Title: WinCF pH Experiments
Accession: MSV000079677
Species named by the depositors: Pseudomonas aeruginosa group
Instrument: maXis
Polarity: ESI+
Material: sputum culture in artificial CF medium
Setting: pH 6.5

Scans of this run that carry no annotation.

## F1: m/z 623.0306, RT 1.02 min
- MZ=623.0339, height=100
- MZ=540.0057, height=93
- MZ=165.0096, height=40
- MZ=451.1318, height=34
- MZ=476.0238, height=34
- MZ=455.9833, height=33
- MZ=559.0399, height=33
- MZ=478.0145, height=33
- MZ=227.9915, height=29
- MZ=600.2103, height=29
- MZ=247.9310, height=26
- MZ=158.9282, height=26
- MZ=526.1362, height=25
- MZ=413.9686, height=25

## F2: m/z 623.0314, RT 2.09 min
- MZ=623.0319, height=100
- MZ=540.0048, height=74
- MZ=366.0438, height=30
- MZ=415.9776, height=30
- MZ=414.0177, height=22
- MZ=268.9897, height=22
- MZ=446.9739, height=21
- MZ=245.1281, height=20
- MZ=173.0594, height=20
- MZ=510.3792, height=19
- MZ=357.0332, height=19
- MZ=171.0699, height=18
- MZ=249.1092, height=18
- MZ=330.8488, height=17

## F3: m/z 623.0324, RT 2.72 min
- MZ=136.0577, height=100
- MZ=623.0331, height=97
- MZ=367.0435, height=66
- MZ=190.9742, height=64
- MZ=540.0073, height=60
- MZ=155.0876, height=57
- MZ=529.2875, height=53
- MZ=152.0569, height=52
- MZ=174.0941, height=52
- MZ=145.0586, height=51
- MZ=216.0796, height=50
- MZ=427.2187, height=49
- MZ=340.1262, height=48
- MZ=271.1495, height=48

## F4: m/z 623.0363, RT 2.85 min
- MZ=623.0395, height=100
- MZ=540.0030, height=79
- MZ=154.0373, height=45
- MZ=518.1332, height=43
- MZ=171.0769, height=42
- MZ=359.0874, height=42
- MZ=529.7265, height=41
- MZ=187.1069, height=40
- MZ=323.1390, height=38
- MZ=541.0150, height=37
- MZ=296.1075, height=36
- MZ=366.8624, height=35
- MZ=503.0179, height=35
- MZ=132.0984, height=33

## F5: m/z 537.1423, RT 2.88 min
- MZ=241.0365, height=100
- MZ=371.0862, height=62
- MZ=205.0168, height=59
- MZ=223.0267, height=32
- MZ=224.0285, height=27
- MZ=355.0990, height=21
- MZ=127.0862, height=20
- MZ=206.0217, height=17
- MZ=317.0322, height=15
- MZ=372.0833, height=15
- MZ=225.0355, height=15
- MZ=495.2865, height=14
- MZ=453.1688, height=13
- MZ=236.0665, height=13

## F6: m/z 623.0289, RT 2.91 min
- MZ=623.0280, height=100
- MZ=558.0195, height=79
- MZ=540.0062, height=75
- MZ=541.0079, height=63
- MZ=340.1769, height=47
- MZ=380.0800, height=47
- MZ=143.0781, height=45
- MZ=391.9604, height=42
- MZ=159.0709, height=40
- MZ=358.9286, height=39
- MZ=613.2634, height=39
- MZ=217.0650, height=38
- MZ=274.9527, height=38
- MZ=323.1456, height=38

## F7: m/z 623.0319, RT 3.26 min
- MZ=623.0327, height=100
- MZ=539.9994, height=59
- MZ=541.0081, height=33
- MZ=608.7676, height=29
- MZ=475.9981, height=28
- MZ=455.9915, height=28
- MZ=285.1482, height=25
- MZ=325.2036, height=25
- MZ=480.4641, height=24
- MZ=527.9796, height=24
- MZ=273.1035, height=23
- MZ=311.3279, height=23
- MZ=289.9313, height=23
- MZ=250.8377, height=22

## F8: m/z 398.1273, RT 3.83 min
- MZ=207.0319, height=100
- MZ=225.0451, height=59
- MZ=189.0208, height=40
- MZ=248.0592, height=22
- MZ=190.0242, height=21
- MZ=208.0371, height=16
- MZ=243.0551, height=12
- MZ=266.0867, height=11
- MZ=266.1127, height=10
- MZ=332.9933, height=10
- MZ=121.0599, height=9
- MZ=224.9376, height=9
- MZ=111.0762, height=9
- MZ=207.0820, height=9

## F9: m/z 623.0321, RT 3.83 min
- MZ=540.0037, height=100
- MZ=623.0328, height=83
- MZ=541.0021, height=38
- MZ=270.9924, height=31
- MZ=339.0823, height=29
- MZ=477.9893, height=28
- MZ=250.9389, height=26
- MZ=355.7542, height=26
- MZ=218.0712, height=24
- MZ=585.3003, height=23
- MZ=120.0603, height=23
- MZ=156.1539, height=22
- MZ=323.1105, height=22
- MZ=286.9878, height=20

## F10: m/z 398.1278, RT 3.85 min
- MZ=189.0213, height=100
- MZ=207.0321, height=94
- MZ=225.0423, height=51
- MZ=208.0342, height=34
- MZ=243.0553, height=21
- MZ=170.0500, height=16
- MZ=230.0646, height=16
- MZ=165.0941, height=15
- MZ=229.1339, height=15
- MZ=222.9980, height=14
- MZ=242.0170, height=14
- MZ=248.0520, height=13
- MZ=264.9758, height=13
- MZ=190.0308, height=12

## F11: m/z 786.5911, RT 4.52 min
- MZ=184.0726, height=100
- MZ=357.1088, height=14
- MZ=186.0778, height=14
- MZ=601.5945, height=13
- MZ=251.1183, height=13
- MZ=503.0727, height=12
- MZ=553.0034, height=12
- MZ=723.4861, height=12
- MZ=142.9404, height=11
- MZ=613.8502, height=11
- MZ=89.8605, height=11
- MZ=437.0324, height=11
- MZ=601.0145, height=11
- MZ=185.0788, height=11

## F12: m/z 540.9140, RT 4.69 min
- MZ=354.9435, height=100
- MZ=352.9467, height=56
- MZ=379.0314, height=48
- MZ=381.0274, height=42
- MZ=540.9150, height=37
- MZ=153.0018, height=17
- MZ=210.0656, height=16
- MZ=353.9490, height=13
- MZ=538.9166, height=13
- MZ=355.9501, height=10
- MZ=382.0349, height=10
- MZ=444.9189, height=9
- MZ=211.0728, height=7
- MZ=153.0716, height=7
